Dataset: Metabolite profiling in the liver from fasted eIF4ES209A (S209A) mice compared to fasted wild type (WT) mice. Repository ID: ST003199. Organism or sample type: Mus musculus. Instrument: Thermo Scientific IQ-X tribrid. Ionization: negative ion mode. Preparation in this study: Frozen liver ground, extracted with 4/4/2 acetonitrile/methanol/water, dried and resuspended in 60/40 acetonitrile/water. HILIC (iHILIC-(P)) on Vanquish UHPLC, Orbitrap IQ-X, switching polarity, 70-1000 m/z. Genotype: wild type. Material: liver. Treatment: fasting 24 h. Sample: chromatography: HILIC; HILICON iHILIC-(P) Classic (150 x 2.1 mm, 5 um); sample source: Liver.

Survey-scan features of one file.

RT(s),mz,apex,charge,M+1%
120,201.124,3.6e5,1,9
120,379.213,3.5e5,1,21
120,186.077,2.9e5,-,-
122,126.936,1.6e6,-,-
122,128.933,1.0e6,-,-
122,128.084,8.8e5,-,-
122,257.176,8.1e5,1,13
122,82.946,7.9e5,-,-
122,84.943,5.4e5,-,-
122,228.010,3.7e5,2,19
123,117.056,1.1e7,1,5
123,293.151,3.9e5,2,22
123,176.039,3.2e5,-,-
123,124.991,2.9e5,-,-
123,71.050,2.4e5,-,-
125,156.067,3.0e6,1,7
125,91.022,1.5e6,1,2
125,277.123,1.2e6,1,10
125,190.054,5.2e5,-,-
125,313.099,3.8e5,1,12
125,93.001,3.5e5,-,-
126,121.030,1.9e6,1,7
126,159.103,1.5e6,-,-
126,216.124,6.4e5,-,-
126,231.135,4.4e5,1,11
126,194.013,3.8e5,-,-
128,178.051,6.3e5,1,11
128,175.018,4.2e5,-,-
128,101.024,2.6e5,-,-
129,99.009,2.3e6,-,-
129,188.093,1.0e6,1,8
129,247.119,6.5e5,-,-
129,530.279,6.3e5,1,28
129,129.056,6.0e5,-,-
129,131.035,5.8e5,-,-
129,295.609,4.9e5,2,27
129,255.160,4.8e5,-,-
129,127.076,4.6e5,-,-
129,214.109,4.5e5,1,13
129,319.140,3.6e5,-,-
129,201.113,3.1e5,-,-
129,152.535,2.7e5,2,9
129,146.028,2.6e5,-,-
129,393.265,2.4e5,1,22
131,144.067,1.4e7,1,6
131,74.025,2.0e6,-,-
131,251.104,7.6e5,-,-
131,180.034,7.3e5,-,-
131,423.275,3.1e5,1,25
131,224.166,2.3e5,-,-
132,87.045,1.5e6,-,-
137,133.992,3.9e5,1,3
138,296.617,8.9e5,2,30
140,146.908,5.5e5,1,2
144,212.003,1.4e6,1,8
144,199.997,3.0e5,2,13
147,121.041,7.7e6,1,0
147,122.044,5.4e5,1,2
147,149.036,2.2e5,1,8
152,103.040,5.2e6,-,-
152,137.036,7.0e5,1,6
153,142.051,1.1e6,1,6
158,103.040,1.1e7,1,0
158,104.043,5.7e5,1,2
158,110.976,4.7e5,-,-
160,217.120,4.5e5,1,11
161,162.023,5.0e5,1,6
161,113.036,4.5e5,1,4
163,151.051,3.7e5,1,7
164,163.018,1.0e6,1,3
164,115.040,9.1e5,1,5
164,87.009,7.9e5,1,4
164,136.007,3.7e5,1,3
164,192.034,2.7e5,1,8
164,82.954,2.7e5,-,-
164,204.067,2.5e5,1,11
169,258.146,3.5e5,1,11
170,134.047,4.7e6,1,5
170,248.079,1.1e6,1,11
170,283.083,3.6e5,1,13
170,291.085,2.2e5,1,11
172,296.617,1.4e6,2,29
172,174.077,3.9e5,1,7
175,73.029,6.3e5,-,-
178,130.051,9.3e5,1,5
178,131.071,3.6e5,1,5
180,73.030,1.7e6,1,4
181,132.013,2.4e6,1,4
183,73.029,1.4e6,1,5
186,188.093,2.3e6,1,9
186,166.054,1.7e6,1,6
186,129.019,6.8e5,1,4
186,237.124,3.2e5,1,14
186,165.019,3.0e5,-,-
186,169.098,2.6e5,1,9
187,91.022,6.9e5,1,3
187,135.945,6.2e5,1,3
187,232.119,4.4e5,1,11
187,227.067,4.2e5,1,10
187,255.233,3.8e5,1,16
187,215.104,2.8e5,1,9
189,187.109,1.5e6,1,9
189,114.936,2.7e5,-,-
190,166.018,9.2e6,1,4
190,111.020,3.3e6,1,4
190,94.981,3.1e5,-,-
192,126.905,2.7e5,-,-
196,218.103,3.1e6,1,10
196,281.099,3.7e5,1,9
196,88.040,3.1e5,-,-
197,210.044,2.5e5,1,6
199,103.040,3.4e7,1,0
200,104.043,1.8e6,1,2
206,89.024,8.4e6,-,-
214,178.018,8.8e5,1,6
217,249.063,2.8e5,1,13
218,89.024,6.9e7,1,0
218,90.028,2.8e6,1,1
218,187.042,7.1e5,1,8
218,181.050,3.8e5,1,9
218,87.009,2.7e5,-,-
221,197.032,1.2e6,1,7
221,221.012,2.9e5,-,-
223,89.024,1.3e7,-,-
223,160.062,3.1e5,1,6
227,205.065,4.4e5,1,7
230,103.040,2.7e6,1,4
230,309.095,2.3e6,1,10
232,134.047,1.5e7,1,0
232,533.186,1.4e6,1,25
232,135.051,8.8e5,1,2
232,266.089,6.7e5,1,10
232,302.066,5.4e5,1,11
232,73.029,3.3e5,1,4
232,135.044,2.9e5,1,6
233,89.024,2.9e6,-,-
233,103.040,2.2e6,1,5
236,199.038,4.3e5,1,5
238,152.002,2.3e6,1,3
238,119.035,1.5e6,1,4
241,112.052,6.5e5,1,4
244,89.024,3.5e6,-,-
244,215.129,3.9e5,1,10
245,160.062,6.2e6,1,6
245,91.040,2.5e6,1,3
245,166.054,1.3e6,-,-
245,91.022,5.4e5,-,-
245,71.014,3.8e5,1,5
245,130.931,3.5e5,1,2
245,135.945,3.3e5,1,3
245,235.082,2.8e5,1,10
245,112.986,2.6e5,-,-
248,274.112,7.3e5,1,13
248,128.035,2.4e5,1,5
250,326.125,3.5e5,1,16
250,404.131,3.0e5,1,19
250,324.094,2.5e5,1,13
254,116.035,3.0e6,1,5
254,279.039,1.1e6,1,9
256,243.062,1.2e7,1,10
256,111.020,8.8e6,1,4
256,487.132,1.1e6,1,20
256,74.025,8.0e5,1,2
256,200.056,4.5e5,1,9
256,454.150,3.0e5,1,19
256,286.068,2.8e5,1,11
256,263.077,2.7e5,1,10
256,110.025,2.6e5,1,8
257,292.140,3.8e5,1,15
257,425.125,3.6e5,1,20
257,130.087,3.6e5,1,7
257,155.010,2.6e5,1,6
259,129.019,2.3e6,1,5
259,191.020,2.1e6,1,7
260,103.015,6.0e5,1,2
262,94.981,3.7e5,-,-
263,369.061,6.2e5,1,12
265,124.991,8.6e6,1,2
266,135.031,5.3e6,1,5
268,164.072,6.1e6,1,10
268,147.045,3.2e5,1,9
272,128.035,1.1e7,1,6
272,144.030,3.2e5,1,6
274,193.072,1.9e6,1,7
275,349.162,3.2e5,1,14
277,189.088,3.5e5,1,9
277,514.284,2.9e5,-,-
279,119.035,4.2e5,1,3
279,360.072,2.3e5,1,13
280,196.073,9.1e5,1,8
280,217.083,6.8e5,1,8
283,189.041,1.2e6,1,7
285,146.046,1.2e6,1,5
285,231.099,2.5e5,1,11
286,75.009,3.9e5,-,-
288,283.069,3.4e5,1,10
293,187.072,3.9e6,1,7
293,103.015,7.8e5,1,2
293,178.041,4.3e5,-,-
294,357.089,3.6e6,1,12
299,130.087,1.1e7,1,0
299,131.091,7.5e5,1,2
300,80.917,8.3e5,-,-
300,78.919,7.2e5,-,-
300,222.765,2.5e5,-,-
302,80.917,7.4e5,-,-
302,78.919,6.5e5,-,-
302,140.919,2.4e5,-,-
302,142.917,2.4e5,-,-
303,185.022,1.1e6,1,4
306,155.046,4.2e6,1,6
306,116.072,2.5e6,1,5
306,178.072,1.2e6,1,6
309,267.073,1.3e7,1,11
311,535.154,6.3e5,1,22
311,135.031,4.8e5,1,5
312,342.567,1.8e6,2,24
314,130.087,8.4e6,1,7
314,686.142,2.1e6,1,27
314,408.091,2.7e5,1,17
317,216.099,3.9e5,1,8
318,151.026,1.1e7,1,6
321,148.044,1.2e6,1,5
324,163.061,1.2e6,1,6
324,152.996,2.7e5,1,4
327,165.019,2.3e5,1,8
329,173.057,1.0e6,1,6
329,94.981,3.5e5,-,-
329,171.066,2.4e5,1,7
330,89.024,5.2e5,-,-
332,203.083,1.8e6,1,11
335,175.072,4.8e5,1,6
338,179.056,1.4e6,1,7
341,243.062,6.0e5,1,10
341,134.865,4.4e5,-,-
341,149.046,2.5e5,1,5
341,169.834,2.3e5,-,-
343,96.970,1.4e6,-,-
343,187.098,1.0e6,1,10
343,132.868,4.6e5,-,-
343,102.056,4.4e5,1,4
343,111.009,2.3e5,-,-
344,216.099,2.2e6,1,8
346,135.030,2.9e6,1,4
346,256.059,1.4e6,1,9
346,151.026,7.9e5,1,5
347,96.970,2.2e6,1,1
347,173.009,1.5e6,1,6
347,246.057,4.8e5,1,7
349,322.046,1.1e6,1,8
349,279.040,8.3e5,1,7
349,163.025,4.6e5,1,5
349,103.004,3.2e5,1,4
349,258.075,2.3e5,1,8
350,226.996,2.3e6,1,7
350,208.986,4.8e5,1,6
350,99.009,4.2e5,1,4
350,128.035,3.5e5,1,5
350,181.029,2.5e5,1,5
350,142.999,2.4e5,1,5
352,131.046,1.9e6,1,4
352,88.041,1.7e6,1,3
352,80.965,6.1e5,-,-
352,110.976,5.9e5,-,-
352,167.023,4.5e5,1,4
353,88.040,1.7e6,1,3
353,129.019,1.1e6,1,5
353,98.967,8.1e5,1,1
353,134.895,5.4e5,-,-
353,217.108,4.2e5,1,10
353,220.083,2.6e5,1,9
355,187.038,3.9e5,1,6
356,116.072,5.6e6,1,6
358,151.061,5.6e5,1,5
361,165.040,2.3e6,1,6
361,283.069,2.2e6,1,11
363,139.985,2.6e5,-,-
367,135.030,4.3e6,1,5
369,114.056,4.0e6,1,0
370,94.981,2.7e5,-,-
373,282.084,2.4e6,1,10
373,166.054,7.5e5,-,-
373,89.024,6.3e5,-,-
373,94.981,3.5e5,-,-
373,91.022,3.5e5,-,-
375,167.021,4.6e6,1,6
376,335.050,8.2e5,1,9
376,230.103,5.5e5,1,10
381,180.067,2.7e6,1,9
381,288.145,4.0e5,1,14
381,145.051,3.9e5,1,6
383,784.150,2.2e6,1,33
383,330.131,9.2e5,1,13
383,391.572,8.2e5,2,33
386,245.043,3.8e6,1,6
386,157.037,1.6e6,1,4
387,147.030,3.8e5,1,6
387,173.082,3.6e5,1,8
392,222.098,7.2e5,1,9
392,262.130,3.8e5,1,11
392,146.082,3.3e5,1,6
392,203.104,2.7e5,1,8
393,101.024,1.9e6,1,4
393,73.029,2.7e5,1,3
396,195.051,3.5e7,1,7
396,165.034,1.2e6,1,5
396,391.109,8.2e5,1,17
396,177.040,7.6e5,1,7
399,102.056,1.7e6,1,4
401,181.072,2.5e5,1,6
402,165.019,3.2e5,1,9
407,376.136,2.3e5,1,15
408,348.087,1.5e6,1,12
408,347.103,5.6e5,1,12
408,94.981,2.8e5,-,-
408,173.540,2.5e5,2,12
410,165.040,8.8e5,1,5
410,308.099,4.8e5,1,13
410,320.092,2.3e5,1,11
413,123.902,2.8e5,-,-
413,371.083,2.5e5,1,15
415,147.030,8.8e5,-,-
415,191.020,5.7e5,1,6
415,88.040,3.7e5,-,-
416,115.004,1.2e6,1,4
416,129.019,7.2e5,1,5
416,113.024,5.7e5,-,-
418,175.025,1.7e7,1,7
418,383.114,7.5e5,1,15
418,174.017,6.6e5,1,15
418,87.009,3.9e5,1,4
419,508.129,4.0e5,1,18
419,71.014,2.4e5,-,-
422,300.040,7.9e5,1,9
423,572.080,1.7e6,1,19
423,118.051,5.7e5,1,5
423,113.025,3.5e5,-,-
425,124.007,4.3e7,1,2
425,499.052,2.3e6,1,13
425,288.120,1.7e6,1,13
425,79.957,1.4e6,-,-
425,749.081,1.3e6,1,21
425,624.066,1.0e6,1,17
425,874.095,1.0e6,1,28
425,413.135,7.5e5,1,15
425,285.537,3.5e5,2,19
425,125.007,3.1e5,-,-
425,143.556,3.0e5,-,-
426,249.022,5.6e6,1,4
429,79.957,6.6e5,-,-
432,113.024,8.1e5,-,-
432,411.075,2.6e5,1,11
434,432.129,2.2e5,1,13
437,195.051,1.5e7,1,7
437,129.019,6.7e5,-,-
437,159.030,2.6e5,1,8
437,130.051,2.4e5,1,6
438,113.024,1.4e6,1,5
438,101.024,1.1e6,1,4
438,179.056,6.9e5,1,7
438,215.033,5.2e5,1,6
438,143.035,4.9e5,1,7
438,85.029,2.9e5,1,4
438,87.009,2.5e5,-,-
440,94.981,4.7e5,-,-
441,353.096,2.5e5,1,11
443,88.040,1.2e7,1,0
443,125.018,7.6e6,1,5
443,154.062,2.6e6,1,6
443,246.098,1.8e6,1,10
443,98.007,1.4e6,1,3
443,228.081,1.3e6,1,9
443,89.024,9.1e5,-,-
443,307.115,8.4e5,1,12
443,457.170,6.3e5,1,20
443,89.044,4.3e5,1,14
443,71.014,4.1e5,-,-
443,169.008,3.6e5,1,7
443,267.072,2.4e5,1,10
444,130.062,9.2e5,1,4
444,242.080,4.8e5,1,8
444,387.165,4.6e5,1,13
444,485.184,3.0e5,1,19
445,171.006,3.1e6,1,3
445,98.007,1.1e6,1,4
445,318.096,8.6e5,1,11
445,256.096,4.5e5,1,9
445,197.022,3.5e5,1,5
445,116.035,2.7e5,1,3
447,236.078,2.2e5,1,8
448,543.163,3.5e5,1,19
448,249.055,2.6e5,1,8
450,108.013,8.7e5,1,2
450,202.072,8.4e5,1,8
451,573.128,2.2e6,1,21
451,664.118,2.0e6,1,24
451,860.195,4.5e5,1,29
451,951.185,2.4e5,1,35
453,286.060,3.1e7,1,9
453,166.018,4.2e6,1,4
